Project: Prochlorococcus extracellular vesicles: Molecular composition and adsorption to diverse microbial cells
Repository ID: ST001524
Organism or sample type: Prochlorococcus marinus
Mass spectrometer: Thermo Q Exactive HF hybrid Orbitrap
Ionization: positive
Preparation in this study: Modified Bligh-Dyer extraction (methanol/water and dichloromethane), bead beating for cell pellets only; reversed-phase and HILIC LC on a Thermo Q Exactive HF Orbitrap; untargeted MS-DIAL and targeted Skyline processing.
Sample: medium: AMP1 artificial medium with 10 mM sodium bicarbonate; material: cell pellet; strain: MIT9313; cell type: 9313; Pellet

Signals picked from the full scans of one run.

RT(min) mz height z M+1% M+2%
2.21 232.154 2.8e5 - - -
2.21 200.164 2.0e5 - - -
2.21 496.350 8.3e4 - - -
2.21 216.067 7.3e4 - - -
2.22 254.136 3.5e5 - - -
2.22 132.048 3.0e5 - - -
2.24 234.918 4.6e5 - - -
2.24 282.137 2.9e5 - - -
2.24 173.107 2.1e5 - - -
2.24 259.152 1.4e5 - - -
2.24 240.069 1.3e5 - - -
2.24 253.924 1.2e5 - - -
2.24 340.882 1.1e5 - - -
2.24 343.190 9.3e4 - - -
2.24 256.059 9.3e4 - - -
2.24 335.218 8.2e4 - - -
2.24 84.081 6.9e4 - - -
2.25 348.211 5.3e5 1 22 -
2.25 116.107 4.6e5 - - -
2.25 99.092 4.0e5 - - -
2.25 109.102 3.0e5 - - -
2.25 198.185 1.8e5 - - -
2.25 212.033 1.4e5 - - -
2.25 357.200 1.4e5 - - -
2.25 237.170 1.3e5 - - -
2.25 319.895 1.3e5 - - -
2.25 155.106 1.2e5 - - -
2.25 475.259 1.2e5 - - -
2.25 166.086 9.2e4 - - -
2.25 307.165 8.6e4 - - -
2.25 120.081 8.1e4 - - -
2.25 214.180 7.6e4 - - -
2.25 226.936 6.9e4 - - -
2.27 172.133 6.9e5 1 10 -
2.27 206.078 1.1e5 - - -
2.28 296.052 7.8e4 - - -
2.28 328.233 7.6e4 - - -
2.30 156.138 3.9e5 - - -
2.30 304.285 1.1e5 - - -
2.30 385.343 9.9e4 - - -
2.30 228.196 9.8e4 - - -
2.30 564.359 9.8e4 - - -
2.32 178.107 6.7e5 - - -
2.32 186.149 2.1e5 - - -
2.32 350.196 1.8e5 - - -
2.32 267.180 1.4e5 - - -
2.32 441.333 1.2e5 - - -
2.32 182.154 9.1e4 - - -
2.33 200.089 8.2e5 - - -
2.33 168.946 3.1e5 - - -
2.33 520.333 3.0e5 1 23 -
2.33 193.144 2.6e5 - - -
2.33 481.262 2.2e5 - - -
2.33 289.162 2.1e5 - - -
2.33 184.170 2.1e5 - - -
2.33 343.127 1.8e5 - - -
2.33 199.075 1.7e5 - - -
2.33 218.175 1.7e5 - - -
2.33 237.105 1.7e5 - - -
2.33 358.244 1.1e5 - - -
2.33 176.093 9.7e4 - - -
2.33 142.122 9.2e4 - - -
2.33 104.107 9.2e4 - - -
2.33 198.149 8.7e4 - - -
2.33 210.170 8.6e4 - - -
2.33 206.104 8.6e4 - - -
2.33 147.959 8.4e4 - - -
2.33 220.119 8.4e4 - - -
2.33 146.925 8.0e4 - - -
2.33 309.163 7.6e4 - - -
2.33 209.165 7.6e4 - - -
2.33 233.038 7.3e4 - - -
2.33 355.132 7.0e4 - - -
2.33 169.980 6.7e4 - - -
2.33 358.207 6.6e4 - - -
2.35 245.136 3.2e5 - - -
2.35 223.154 3.1e5 - - -
2.35 265.189 2.0e5 - - -
2.35 138.092 1.6e5 - - -
2.35 95.086 6.8e4 - - -
2.36 191.031 5.1e5 - - -
2.36 516.302 1.0e5 - - -
2.36 202.086 9.0e4 - - -
2.38 249.069 4.7e5 - - -
2.38 314.217 1.4e5 - - -
2.38 219.113 1.4e5 - - -
2.38 415.254 1.3e5 - - -
2.38 453.210 1.2e5 - - -
2.38 210.134 1.0e5 - - -
2.38 239.113 7.0e4 - - -
2.40 243.207 6.1e5 - - -
2.40 346.222 3.7e5 - - -
2.40 437.236 3.6e5 1 22 -
2.40 314.181 1.1e5 - - -
2.40 215.088 9.4e4 - - -
2.41 393.209 7.9e5 1 22 -
2.41 226.180 6.1e5 1 14 -
2.41 266.223 4.3e5 - - -
2.41 272.186 4.1e5 1 15 -
2.41 244.191 3.9e5 - - -
2.41 311.106 3.8e5 - - -
2.41 371.228 3.6e5 - - -
2.41 253.165 3.1e5 - - -
2.41 409.184 2.5e5 - - -
2.41 472.276 2.4e5 - - -
2.41 266.173 2.1e5 - - -
2.41 270.191 1.5e5 - - -
2.41 232.090 1.3e5 - - -
2.43 275.146 2.5e5 - - -
2.44 335.143 3.9e5 1 16 -
2.44 261.069 2.2e5 - - -
2.44 237.069 7.2e4 - - -
2.46 365.157 8.3e5 1 16 -
2.46 353.936 6.7e5 - - -
2.46 196.097 5.3e5 - - -
2.46 290.233 5.2e5 1 14 -
2.46 313.996 4.1e5 - - -
2.46 428.249 3.6e5 1 22 -
2.46 229.191 3.1e5 - - -
2.46 272.970 3.0e5 - - -
2.46 181.122 2.6e5 - - -
2.46 334.097 2.2e5 - - -
2.46 245.186 2.2e5 - - -
2.46 250.892 1.9e5 - - -
2.46 188.093 1.9e5 - - -
2.46 383.104 1.8e5 - - -
2.46 433.205 1.6e5 - - -
2.46 177.077 1.3e5 - - -
2.46 150.066 1.2e5 - - -
2.46 180.138 1.2e5 - - -
2.46 251.173 1.2e5 - - -
2.46 385.110 1.2e5 - - -
2.46 270.279 1.1e5 - - -
2.46 290.884 1.0e5 - - -
2.46 208.170 8.2e4 - - -
2.46 221.128 7.9e4 - - -
2.46 381.110 7.2e4 - - -
2.47 209.138 6.9e5 - - -
2.47 174.149 5.9e5 - - -
2.47 231.120 5.6e5 - - -
2.47 201.110 4.0e5 - - -
2.47 235.054 3.6e5 - - -
2.47 219.059 2.4e5 - - -
2.47 136.076 1.4e5 - - -
2.47 563.266 1.3e5 1 43 -
2.47 252.207 1.1e5 - - -
2.47 137.060 1.1e5 - - -
2.47 226.165 9.6e4 - - -
2.47 275.110 8.1e4 - - -
2.47 154.123 6.9e4 - - -
2.49 389.178 1.3e5 - - -
2.49 367.196 1.3e5 - - -
2.52 320.143 7.6e5 1 21 -
2.52 207.059 4.0e5 - - -
2.52 183.143 9.1e4 - - -
2.52 267.226 7.5e4 - - -
2.52 98.097 6.9e4 - - -
2.52 223.180 6.6e4 - - -
2.54 177.102 4.0e5 - - -
2.54 230.140 4.0e5 - - -
2.54 267.080 3.1e5 - - -
2.54 355.934 2.5e5 - - -
2.54 203.064 1.2e5 - - -
2.54 205.108 8.9e4 - - -
2.54 129.139 8.1e4 - - -
2.54 169.980 7.3e4 - - -
2.55 384.223 3.5e5 1 18 -
2.55 345.152 1.6e5 - - -
2.55 215.175 1.1e5 - - -
2.55 230.175 1.1e5 - - -
2.55 220.154 1.1e5 - - -
2.55 207.124 8.0e4 - - -
2.55 195.186 7.9e4 - - -
2.55 194.104 7.6e4 - - -
2.57 147.092 5.6e5 - - -
2.57 195.059 4.0e5 - - -
2.57 323.170 2.3e5 - - -
2.57 300.181 1.3e5 - - -
2.57 231.084 9.8e4 - - -
2.57 238.191 7.6e4 - - -
2.57 373.093 6.8e4 - - -
2.58 187.094 6.1e5 - - -
2.58 165.113 3.1e5 - - -
2.58 306.127 2.5e5 - - -
2.58 346.222 2.2e5 - - -
2.58 405.200 2.1e5 - - -
2.58 299.149 1.9e5 - - -
2.58 251.085 1.4e5 - - -
2.58 360.202 1.4e5 - - -
2.58 191.093 1.4e5 - - -
2.58 153.139 1.0e5 - - -
2.58 160.133 1.0e5 - - -
2.58 406.343 7.8e4 - - -
2.60 230.059 5.7e5 - - -
2.60 235.015 4.6e5 - - -
2.60 176.128 4.0e5 - - -
2.60 141.066 3.8e5 - - -
2.60 337.105 3.4e5 - - -
2.60 254.059 2.9e5 - - -
2.60 340.197 2.6e5 - - -
2.60 276.041 2.4e5 - - -
2.60 256.997 2.1e5 - - -
2.60 263.085 1.6e5 - - -
2.60 259.115 1.6e5 - - -
2.60 155.118 1.6e5 - - -
2.60 107.071 1.5e5 - - -
2.60 189.114 1.2e5 - - -
2.60 80.948 9.9e4 - - -
2.60 238.118 9.1e4 - - -
2.60 204.124 8.6e4 - - -
2.61 223.053 7.0e5 - - -
2.61 89.060 6.6e5 - - -
2.61 216.159 6.6e5 - - -
2.61 201.160 5.3e5 - - -
2.61 174.112 4.3e5 - - -
2.61 223.142 3.5e5 - - -
2.61 274.910 3.1e5 - - -
2.61 184.133 2.4e5 - - -
2.61 167.079 2.2e5 - - -
2.61 441.109 1.6e5 - - -
2.61 158.118 1.5e5 - - -
2.61 196.144 1.4e5 - - -
2.61 166.047 1.3e5 - - -
2.61 152.071 9.4e4 - - -
2.61 180.035 9.3e4 - - -
2.61 434.986 6.9e4 - - -
2.63 222.069 8.4e5 - - -
2.63 239.139 8.3e5 - - -
2.63 84.081 8.0e5 - - -
2.63 446.260 7.4e5 - - -
2.63 131.060 7.1e5 - - -
2.63 204.059 6.5e5 - - -
2.63 520.087 6.0e5 - - -
2.63 515.126 5.8e5 - - -
2.63 523.163 5.7e5 - - -
2.63 123.117 5.5e5 - - -
2.63 164.040 5.4e5 - - -
2.63 106.066 5.4e5 - - -
2.63 258.170 5.2e5 - - -
2.63 147.055 4.8e5 - - -
2.63 105.043 4.7e5 - - -
2.63 210.160 4.6e5 - - -
2.63 146.117 4.5e5 - - -
2.63 383.056 4.3e5 - - -
2.63 85.065 4.3e5 - - -
2.63 584.229 4.2e5 - - -
2.63 184.170 4.0e5 - - -
2.63 261.121 3.9e5 - - -
2.63 358.207 3.9e5 - - -
2.63 579.415 3.7e5 1 55 -
2.63 241.002 3.6e5 - - -
2.63 182.092 3.5e5 - - -
2.63 211.144 3.4e5 - - -
2.63 215.089 3.2e5 - - -
2.63 301.126 3.2e5 - - -
2.63 207.113 3.2e5 - - -
2.63 239.085 3.0e5 - - -
2.63 110.060 2.9e5 - - -
2.63 174.103 2.9e5 - - -
2.63 142.123 2.9e5 - - -
2.63 371.363 2.9e5 - - -
2.63 300.192 2.8e5 - - -
2.63 164.093 2.8e5 - - -
2.63 313.187 2.8e5 - - -
2.63 446.070 2.6e5 - - -
2.63 653.333 2.5e5 - - -
2.63 224.080 2.5e5 - - -
2.63 263.137 2.4e5 - - -
2.63 528.124 2.3e5 - - -
2.63 180.102 2.3e5 - - -
2.63 160.901 2.2e5 - - -
2.63 128.107 2.1e5 - - -
2.63 192.138 1.9e5 - - -
2.63 124.076 1.9e5 - - -
2.63 166.086 1.8e5 - - -
2.63 172.087 1.6e5 - - -
2.63 105.045 1.0e5 - - -
2.64 220.083 7.7e5 - - -
2.64 168.113 4.1e5 - - -
2.64 242.065 3.8e5 - - -
2.64 140.068 3.5e5 - - -
2.64 201.440 3.4e5 - - -
2.64 202.924 3.2e5 - - -
2.64 86.061 3.0e5 - - -
2.64 132.681 2.9e5 - - -
2.64 451.026 2.8e5 - - -
2.64 272.295 2.6e5 - - -
2.64 133.473 2.5e5 - - -
2.64 295.101 2.5e5 - - -
2.64 156.042 2.4e5 - - -
2.64 187.144 2.4e5 - - -
2.64 359.045 2.1e5 - - -
2.64 425.978 1.7e5 - - -
2.64 311.096 1.6e5 - - -
2.66 119.082 7.3e5 - - -
2.66 250.051 3.2e5 - - -
2.66 223.082 2.1e5 - - -
2.66 314.181 2.0e5 - - -
2.66 407.374 1.8e5 - - -
2.66 206.175 1.7e5 - - -
2.67 555.052 2.5e5 1 13 63
2.67 445.165 1.3e5 - - -
2.67 274.057 1.2e5 - - -
2.67 569.431 1.1e5 - - -
2.67 392.000 1.1e5 - - -
2.67 173.128 8.5e4 - - -
2.69 225.207 8.5e5 - - -
2.69 200.165 7.9e5 1 13 -
2.69 390.003 3.2e5 - - -
2.69 186.944 2.0e5 - - -
2.69 309.041 1.6e5 - - -
2.69 94.546 1.0e5 - - -
2.69 275.103 9.4e4 - - -
2.71 148.087 6.0e5 - - -
2.71 163.033 3.6e5 - - -
2.71 190.098 2.4e5 - - -
2.71 170.154 2.3e5 - - -
2.71 269.000 1.8e5 - - -
2.71 151.035 1.5e5 - - -
2.71 165.071 1.5e5 - - -
2.71 395.004 1.3e5 - - -
2.71 223.192 1.0e5 - - -
2.71 259.255 9.9e4 - - -
2.71 198.124 9.0e4 - - -
2.72 84.064 3.4e5 - - -
2.72 192.062 1.3e5 - - -
2.74 165.067 3.9e5 - - -
2.74 186.222 1.9e5 - - -
2.74 124.041 1.8e5 - - -
2.74 122.007 1.3e5 - - -
2.74 166.048 1.0e5 - - -
2.74 392.097 8.3e4 - - -
2.74 143.154 7.9e4 - - -
2.74 136.022 7.3e4 - - -
2.74 179.054 6.9e4 - - -
2.75 226.937 9.6e4 - - -
2.75 84.058 7.0e4 - - -
2.77 427.977 1.4e5 - - -
2.77 226.210 1.1e5 - - -
2.77 354.051 8.4e4 - - -
2.78 182.078 8.4e4 - - -
2.78 103.098 8.4e4 - - -
2.78 130.065 8.1e4 - - -
2.78 92.037 7.3e4 - - -
2.80 127.098 1.2e5 - - -
2.80 590.020 7.4e4 - - -
2.80 120.973 7.1e4 - - -
2.81 304.175 1.0e5 - - -
2.81 155.129 9.9e4 - - -
2.83 143.120 1.3e5 - - -
2.85 256.059 9.9e4 - - -
2.85 208.002 7.2e4 - - -
2.86 199.119 1.0e5 - - -
2.86 129.139 9.8e4 - - -
2.86 104.107 9.1e4 - - -
2.86 210.196 8.9e4 - - -
2.86 524.229 8.4e4 - - -
2.88 134.074 1.5e5 - - -
2.88 121.076 8.2e4 - - -
2.88 141.085 7.7e4 - - -
2.89 319.055 2.2e5 - - -
2.93 90.092 5.9e5 - - -
2.93 124.112 2.1e5 - - -
2.93 253.128 1.3e5 - - -
2.93 270.155 1.0e5 - - -
2.93 206.025 9.2e4 - - -
2.93 90.056 7.9e4 - - -
2.93 395.125 6.7e4 - - -
2.94 96.045 2.1e5 - - -
2.94 126.078 8.4e4 - - -
2.97 145.985 9.8e4 - - -
2.99 152.093 6.6e4 - - -
3.02 680.480 6.7e4 - - -
3.07 169.980 7.7e4 - - -
3.07 140.107 7.2e4 - - -
3.10 341.037 8.0e4 - - -
3.16 152.107 6.7e4 - - -
3.18 355.934 2.5e5 - - -
3.18 179.027 9.8e4 - - -
3.18 404.032 7.8e4 - - -
3.20 158.096 1.2e5 - - -
3.20 239.175 1.0e5 - - -
3.21 251.173 8.5e4 - - -
3.21 144.081 8.1e4 - - -
3.21 208.154 7.7e4 - - -
3.21 112.062 7.1e4 - - -
3.23 120.066 2.1e5 - - -
3.23 129.052 1.6e5 - - -
3.24 198.185 8.3e4 - - -
3.24 253.924 6.9e4 - - -
3.26 146.060 1.5e5 - - -
3.26 124.059 1.3e5 - - -
3.26 92.037 7.5e4 - - -
3.26 380.875 7.1e4 - - -
3.32 97.040 2.3e5 - - -
3.35 216.124 7.0e4 - - -
3.35 159.113 7.0e4 - - -
3.37 147.959 6.8e4 - - -
3.45 220.083 1.7e5 - - -
3.46 144.066 1.4e5 - - -
